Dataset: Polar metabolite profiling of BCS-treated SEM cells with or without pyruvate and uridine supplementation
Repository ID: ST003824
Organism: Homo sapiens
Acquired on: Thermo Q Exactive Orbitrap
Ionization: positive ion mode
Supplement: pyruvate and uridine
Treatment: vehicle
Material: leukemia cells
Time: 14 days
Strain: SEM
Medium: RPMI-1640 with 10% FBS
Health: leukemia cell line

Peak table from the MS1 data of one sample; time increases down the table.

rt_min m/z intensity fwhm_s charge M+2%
18.14 250.948 3.0e5 16 - -
18.14 170.950 2.9e5 31 - -
18.14 961.720 2.9e5 22 - -
18.14 477.844 2.9e5 19 - -
18.14 666.317 2.8e5 20 - -
18.14 933.701 2.2e5 18 - -
18.14 488.867 2.1e5 25 - -
18.14 697.314 2.0e5 28 - -
18.14 770.303 1.9e5 21 - -
18.14 75.200 1.9e5 13 - -
18.14 896.278 1.8e5 13 - -
18.14 646.307 1.8e5 19 - -
18.14 822.735 1.8e5 20 - -
18.14 104.008 1.7e5 28 - -
18.14 655.326 1.7e5 23 - -
18.14 273.167 1.6e5 29 - -
18.14 115.123 1.3e5 488 - -
18.14 982.232 1.3e5 23 - -
18.14 414.267 1.2e5 7 - -
18.14 79.646 1.0e5 22 - -
18.17 897.750 6.2e5 15 - -
18.17 550.837 6.1e5 22 - -
18.17 519.838 5.6e5 22 - -
18.17 601.844 5.5e5 7 - -
18.17 758.810 4.8e5 10 - -
18.17 778.820 3.8e5 23 - -
18.17 426.865 3.1e5 23 - -
18.17 805.753 2.8e5 25 1 -
18.17 991.752 2.7e5 9 - -
18.17 466.854 2.4e5 15 - -
18.17 992.721 2.3e5 16 - -
18.17 248.930 2.3e5 29 - -
18.17 918.261 2.1e5 7 - -
18.17 688.294 2.0e5 25 - -
18.17 781.796 2.0e5 20 - -
18.17 226.904 1.9e5 29 - -
18.17 171.099 1.9e5 26 - -
18.17 442.899 1.8e5 22 - -
18.17 635.816 1.8e5 10 - -
18.17 413.857 1.5e5 25 - -
18.17 559.851 1.4e5 26 - -
18.17 77.639 1.3e5 18 - -
18.17 274.790 1.2e5 25 - -
18.19 340.901 3.2e5 22 - -
18.19 817.713 2.6e5 25 - -
18.19 792.286 2.5e5 21 - -
18.19 801.806 1.9e5 22 - -
18.19 372.906 1.6e5 23 - -
18.19 124.087 1.1e5 36 - -
18.19 951.230 1.1e5 10 - -
18.19 85.219 9.6e4 26 - -
18.21 274.922 4.3e5 25 - -
18.21 398.882 4.0e5 25 - -
18.21 84.963 3.4e5 13 - -
18.21 909.242 1.7e5 13 - -
18.21 294.872 1.4e5 28 - -
18.21 125.071 1.2e5 19 - -
18.21 70.315 9.5e4 9 - -
18.21 144.138 7.4e4 108 - -
18.24 261.130 2.2e5 28 - -
18.24 286.927 2.0e5 34 - -
18.24 378.877 1.3e5 12 - -
18.24 292.907 1.2e5 15 - -
18.26 212.032 1.4e5 34 - -
18.26 209.972 1.4e5 26 - -
18.26 147.168 1.2e5 72 - -
18.26 83.060 1.1e5 38 - -
18.26 172.152 9.8e4 107 - -
18.26 75.100 8.0e4 93 - -
18.29 352.898 1.0e5 10 - -
18.29 161.164 7.3e4 107 - -
18.31 484.894 1.2e5 16 - -
18.31 452.320 6.9e4 102 - -
18.31 268.893 6.5e4 13 - -
18.31 97.076 4.2e4 29 - -
18.34 331.000 1.4e5 104 - -
18.34 313.142 1.3e5 108 - -
18.34 88.112 1.2e5 117 - -
18.34 112.112 1.1e5 19 - -
18.34 186.943 1.0e5 21 - -
18.34 128.973 9.7e4 12 - -
18.34 162.953 7.6e4 15 - -
18.36 420.316 2.6e5 859 - -
18.36 155.106 8.5e4 99 - -
18.36 89.059 8.2e4 104 - -
18.36 120.055 7.1e4 104 - -
18.36 167.106 6.2e4 99 - -
18.36 100.075 6.1e4 104 - -
18.36 107.070 5.4e4 13 - -
18.36 206.943 4.1e4 14 - -
18.39 180.964 2.5e5 24 - -
18.39 79.021 8.1e4 105 - -
18.39 73.065 6.7e4 98 - -
18.39 153.091 5.2e4 99 - -
18.41 199.180 1.4e5 117 - -
18.41 192.138 7.9e4 104 - -
18.41 141.138 6.5e4 104 - -
18.41 159.149 4.7e4 96 - -
18.41 293.195 4.4e4 96 - -
18.41 115.075 4.2e4 98 - -
